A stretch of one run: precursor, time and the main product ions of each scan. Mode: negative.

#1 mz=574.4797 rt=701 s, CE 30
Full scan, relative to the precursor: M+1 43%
     Mass Abundance
===================
  85.9554        85
 272.8211        83
 298.7922        85
 405.8944        83
 418.4445       100
 439.2142        86

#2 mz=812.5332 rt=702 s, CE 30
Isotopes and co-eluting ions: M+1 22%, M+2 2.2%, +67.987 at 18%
     Mass Abundance
===================
 140.0115         2
 279.2328       100
 280.2361        78
 281.2366        27
 282.2520        15
 283.2654        22
 284.2672        29
 285.2702         9
 480.3062         2
 481.3135         3
 482.3154         5
 744.5452        16

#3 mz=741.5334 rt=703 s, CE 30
     Mass Abundance
===================
 140.0112         5
 196.0374         5
 277.2170        34
 278.2205        27
 279.2327       100
 280.2361        82
 281.2485        53
 282.2518        43
 283.2639        13
 284.2671        10
 479.2979         6
 481.3134         2
 741.5281         6

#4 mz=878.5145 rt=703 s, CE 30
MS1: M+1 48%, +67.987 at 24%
     Mass Abundance
===================
 112.9850         3
 279.2328       100
 281.2485        17
 283.2641        33
 480.3094         6
 742.5395        31

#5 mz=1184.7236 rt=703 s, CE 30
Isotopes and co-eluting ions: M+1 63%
     Mass Abundance
===================
  78.9586        11
  88.9302         5
 106.8796         6
 121.1525         5
 148.0668         5
 152.9955       100
 153.9987         9
 171.2141         6
 207.0518         6
 270.0611         6
 277.2176        17
 278.2199         6
 279.2328        49
 280.2355        15
 354.0136         6
 379.4453         5
 415.2250        14
 425.4335         6
 433.2351        12
 474.4628         6
1026.3478         7

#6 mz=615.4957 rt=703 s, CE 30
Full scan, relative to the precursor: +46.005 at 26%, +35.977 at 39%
     Mass Abundance
===================
 135.8716         4
 147.8369         4
 148.8132         8
 148.8210        12
 148.8292        18
 148.8387        16
 148.8466        11
 148.8549         6
 148.8633         4
 171.2042         4
 253.7626         5
 258.2429         5
 262.8408         4
 351.1070         4
 353.0834         4
 354.1975         4
 405.0930         4
 444.3472         5
 453.0048         4
 568.5334         6
 569.5342       100

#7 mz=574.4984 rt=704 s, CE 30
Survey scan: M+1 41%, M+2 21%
     Mass Abundance
===================
  90.0778        75
 132.0262        73
 197.8094        72
 209.0751        67
 229.8018        68
 389.2241        64
 407.1003        68
 407.1364       100
 453.3597        90
 456.8375        73
 487.9131        83

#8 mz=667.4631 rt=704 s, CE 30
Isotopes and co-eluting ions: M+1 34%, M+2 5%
     Mass Abundance
===================
 119.1391         1
 126.9048         3
 188.1199         1
 201.7948         2
 230.1070         1
 235.7918         1
 249.1687         2
 317.1570         2
 319.2321         1
 421.8777         1
 451.4517        21
 512.6656         2
 516.4090         2
 533.4197         1
 626.6484         2
 655.7038         2
 667.4610       100

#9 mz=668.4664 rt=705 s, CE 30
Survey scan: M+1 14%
     Mass Abundance
===================
  76.9426         4
 232.2125         4
 239.8469         4
 264.2874         4
 295.1797         4
 407.2840         4
 452.4562        15
 577.0077         4
 668.4641       100

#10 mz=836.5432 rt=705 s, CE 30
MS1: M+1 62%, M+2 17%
     Mass Abundance
===================
  84.8937         4
  95.8737         3
 140.0114         5
 148.8080         4
 148.8182         8
 148.8272        14
 148.8379        14
 148.8477        10
 148.8570         6
 277.2169        14
 279.2326       100
 281.2484         9
 309.2798        38
 311.2950         8
 335.0440         3
 506.3247         6
 768.5583         6

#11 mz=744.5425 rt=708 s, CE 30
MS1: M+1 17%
     Mass Abundance
===================
 140.0115         5
 196.0376         4
 279.2328        87
 280.2362       100
 281.2392        33
 282.2518        21
 283.2658        26
 284.2674        35
 285.2704        14
 481.3126         2
 482.3158         4
 744.5472         4

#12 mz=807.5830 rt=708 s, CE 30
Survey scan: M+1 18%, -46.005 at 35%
     Mass Abundance
===================
  78.9587         3
 168.0429        14
 224.0688         3
 255.2329        50
 256.2361        60
 257.2389        30
 258.2417         8
 279.2330         2
 281.2483        67
 282.2518       100
 283.2546        53
 284.2574        16
 407.7412         2
 481.3141         4
 482.3174         4
 483.3166         2
 746.5648         3
 747.5922        34
 757.5845         3

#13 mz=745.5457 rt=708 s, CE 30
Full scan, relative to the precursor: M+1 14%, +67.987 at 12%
     Mass Abundance
===================
 134.0230         3
 140.0112         4
 196.0381         3
 200.8668         3
 209.0087         3
 228.1781         3
 255.2324         4
 256.9745         3
 258.8424         3
 279.2328        60
 280.2363       100
 281.2370        52
 282.2400        11
 282.2522        20
 283.2520         5
 283.2641        15
 284.2684        32
 285.2706        22
 286.2737         6
 329.3178         2
 340.3315         3
 407.7791         4
 407.8079         4
 588.8599         2
 628.0804         2
 685.5311         6
 745.5482         6

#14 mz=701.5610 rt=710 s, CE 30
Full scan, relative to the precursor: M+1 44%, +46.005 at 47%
     Mass Abundance
===================
  77.9505         2
  78.9588        10
 140.0115        33
 142.0341         1
 152.9955         2
 154.1174         1
 253.2172        26
 254.2206        16
 255.2331         5
 256.2368         2
 277.1226         5
 280.2360         2
 281.2484         9
 282.2520         5
 283.2643         5
 373.1631         1
 464.3151         2
 516.5557         1
 534.0278         1
 701.5604       100

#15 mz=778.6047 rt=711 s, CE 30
     Mass Abundance
===================
  78.9588         3
 168.0429        11
 227.2014         5
 255.2328       100
 480.3089         4
 716.5793         6
 717.5824         8
 718.5873        60

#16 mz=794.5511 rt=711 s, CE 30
     Mass Abundance
===================
  78.9585         3
 168.0430        14
 169.0464         3
 255.2329        54
 277.2172        43
 279.2327        18
 281.2485       100
 337.3115         3
 462.2981         2
 464.3157         3
 466.3302         5
 480.3097         4
 726.5438         5
 734.5892        39
 744.5562        11

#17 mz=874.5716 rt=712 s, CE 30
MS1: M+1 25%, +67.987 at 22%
     Mass Abundance
===================
  84.9883         3
 102.9289         5
 112.9854       100
 113.9888         5
 114.9897         6
 279.2334        10
 281.2497         5
 307.3170         4
 407.0895         5
 407.1193         5
 540.4363         4
 746.5869         5

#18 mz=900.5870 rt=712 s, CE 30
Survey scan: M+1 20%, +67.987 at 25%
     Mass Abundance
===================
 112.9854       100
 113.9885         9
 114.9892         8
 118.1457         6
 123.0783         6
 131.9487         6
 142.1893         7
 262.2562         6
 276.1860         7
 353.0649         6
 543.9750         7
 584.3573         8

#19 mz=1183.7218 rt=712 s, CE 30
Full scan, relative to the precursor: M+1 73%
     Mass Abundance
===================
  77.9772         4
  78.9587         9
 148.8096         7
 148.8192        10
 148.8284        19
 148.8398        18
 148.8494        10
 148.8596         6
 148.8691         5
 152.9956       100
 203.9869         4
 257.0876         5
 277.2171        21
 279.2327        58
 303.8261         5
 340.0034         5
 413.2122         6
 415.2243        15
 431.2189         7
 433.2340         9
 635.9417         6
 730.1256         5

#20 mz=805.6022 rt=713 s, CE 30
     Mass Abundance
===================
 168.0429        10
 224.0692         3
 255.2329        66
 256.2362        38
 281.2486       100
 282.2518        70
 480.3093         3
 481.3130         4
 745.5659        18

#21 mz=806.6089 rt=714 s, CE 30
     Mass Abundance
===================
 168.0429        18
 169.0463         3
 224.0687         3
 255.2329        69
 256.2362        61
 257.2393        20
 281.2484       100
 282.2518       100
 283.2546        38
 480.3101         2
 481.3127         4
 482.3146         4
 745.5700         2
 746.5884        36

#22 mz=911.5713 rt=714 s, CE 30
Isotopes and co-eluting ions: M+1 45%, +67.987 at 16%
     Mass Abundance
===================
 112.9854       100
 128.9931         3
 141.8980         3
 180.9731         6
 229.9029         3
 252.7387         3
 396.2008         3
 715.5746        23

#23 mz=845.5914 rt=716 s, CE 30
     Mass Abundance
===================
 112.9853       100
 113.9885         9
 114.9894         6
 152.0319         5
 157.8125         5
 225.7475         5
 279.2334         7
 407.1606         6
 562.8257         5
 717.5821        27

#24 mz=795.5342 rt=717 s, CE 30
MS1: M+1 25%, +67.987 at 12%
     Mass Abundance
===================
 255.2330         5
 256.2359         2
 277.2172         3
 278.2202         2
 279.2327       100
 280.2361        72
 281.2483        10
 282.2517         6
 446.3043         4
 447.3071         2
 464.3145         8
 465.3176         9
 727.5479        14

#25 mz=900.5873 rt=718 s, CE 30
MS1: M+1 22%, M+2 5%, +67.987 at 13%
     Mass Abundance
===================
 112.9854       100
 113.9885         8
 114.9895         6
 165.0430         3
 209.0899         3
 279.2321         3
 280.2358         4

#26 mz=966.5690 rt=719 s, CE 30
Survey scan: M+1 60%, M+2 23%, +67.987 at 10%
     Mass Abundance
===================
 108.1120         3
 112.9853       100
 174.8509         2
 279.2326         4
 323.7199         3
 340.7954         2
 359.7049         3
 401.9131         2
 458.2237         3

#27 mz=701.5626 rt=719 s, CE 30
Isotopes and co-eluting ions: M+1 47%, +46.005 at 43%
     Mass Abundance
===================
  77.9505         4
  78.9587         8
 126.9890         3
 140.0116        36
 152.9954         3
 253.2173        30
 254.2205        16
 255.2331         4
 281.2486        12
 282.2521         6
 283.2640         7
 291.3028         4
 297.2669         3
 297.7079         3
 347.0667         3
 375.6598         3
 396.0385         3
 455.7252         3
 512.3022         3
 520.7419         3
 542.4255         3
 701.5601       100

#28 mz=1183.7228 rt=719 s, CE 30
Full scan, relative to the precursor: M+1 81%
     Mass Abundance
===================
  78.9586        10
  84.0511         5
 152.9956       100
 255.1144         6
 277.2172        22
 279.2325        69
 388.3491         8
 415.2246        10
 433.2354        16
 659.6147         7

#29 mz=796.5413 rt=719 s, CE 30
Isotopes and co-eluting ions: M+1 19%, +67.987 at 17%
     Mass Abundance
===================
 148.8129         2
 148.8227         4
 148.8335         5
 148.8440         3
 255.2326         8
 279.2327       100
 280.2362        30
 281.2375         5
 281.2484        13
 282.2513         2
 448.3176         4
 464.3134         3
 465.3145         3
 466.3285         7
 728.5551        12

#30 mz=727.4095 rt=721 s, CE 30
     Mass Abundance
===================
 277.2174         2
 279.2328       100
 280.2361        76
 301.1658         9
 446.3039         3
 447.3073         4
 464.3144         7
 465.3176         9

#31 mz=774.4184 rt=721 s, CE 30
     Mass Abundance
===================
 168.0430        11
 217.0719         4
 301.1657       100
 302.1678        52
 713.5593         4
 714.5630        54

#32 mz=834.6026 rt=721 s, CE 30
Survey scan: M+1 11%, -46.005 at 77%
     Mass Abundance
===================
  76.0987         6
 102.9565         6
 129.8690         7
 148.8081         7
 148.8158        12
 148.8233        15
 148.8311        32
 148.8395        17
 148.8470        17
 148.8548        12
 279.2328        56
 280.2362       100
 281.2374        63
 282.2390        12
 282.2526        21
 283.2649        12
 284.2697        29
 285.2701        34
 286.2731        10
 340.7246         7
 416.4608         6
 720.1627         7
 774.5840        20

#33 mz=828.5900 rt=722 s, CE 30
     Mass Abundance
===================
 168.0427         4
 224.0694         3
 277.2172        14
 279.2328       100
 281.2484        99
 283.2640         6
 504.3092         3
 506.3251         3
 602.5516         2
 768.5544        11

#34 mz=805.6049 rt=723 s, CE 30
     Mass Abundance
===================
 168.0429        11
 224.0695         3
 253.2172         2
 255.2328        63
 256.2362        38
 281.2484       100
 282.2518        68
 480.3091         4
 481.3127         4
 507.3296         2
 745.5743        21

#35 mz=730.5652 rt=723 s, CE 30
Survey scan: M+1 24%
     Mass Abundance
===================
 148.8311         2
 269.2485         5
 279.2328        83
 280.2361       100
 281.2368        34
 301.1656         2
 449.3231         3
 450.3248         3
 466.3283         4
 467.3336        10
 468.3358         6
 730.5660        11

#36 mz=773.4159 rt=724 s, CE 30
     Mass Abundance
===================
  78.9586         2
 168.0428        11
 217.0721         3
 301.1658       100
 713.5599        45

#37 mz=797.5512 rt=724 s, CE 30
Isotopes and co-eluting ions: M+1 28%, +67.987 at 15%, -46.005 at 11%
     Mass Abundance
===================
 279.2328       100
 280.2362        75
 281.2490         3
 282.2520         2
 449.3237         4
 466.3282         8
 467.3336        10
 729.5629        21

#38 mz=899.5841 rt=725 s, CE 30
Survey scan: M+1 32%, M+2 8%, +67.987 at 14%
     Mass Abundance
===================
 112.9853       100
 113.9888         4
 279.2331         3
 280.2358         2

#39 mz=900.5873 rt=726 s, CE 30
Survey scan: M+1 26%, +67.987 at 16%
     Mass Abundance
===================
  87.9650         3
 112.9854       100
 113.9887         8
 114.9897         5
 128.8926         3
 141.1067         3
 155.8021         3
 279.2322         6
 358.6577         3
 406.3315         3
 406.4037         4
 443.0537         3

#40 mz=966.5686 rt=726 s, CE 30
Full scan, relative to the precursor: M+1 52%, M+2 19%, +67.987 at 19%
     Mass Abundance
===================
 103.0680         2
 112.9854       100
 142.8958         2
 180.9728         3
 279.2319         4
 338.6963         2
 391.1975         2
 406.7667         2
 406.8036         2
 495.4394         2
 707.9473         2
 810.1055         2
 889.1987         2
 951.0547         2

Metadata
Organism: Helicoverpa armigera
Instrument: Thermo Fusion Tribrid Orbitrap
This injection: method: negative mode; treatment: artificial diet with rCanPI-7 protease inhibitor; medium: artificial diet; time: early response (0.5-6 h); material: whole larvae; chromatography: Reversed phase; ACQUITY UPLC HSS T3 (100 x 2.1mm,1.8um)
Data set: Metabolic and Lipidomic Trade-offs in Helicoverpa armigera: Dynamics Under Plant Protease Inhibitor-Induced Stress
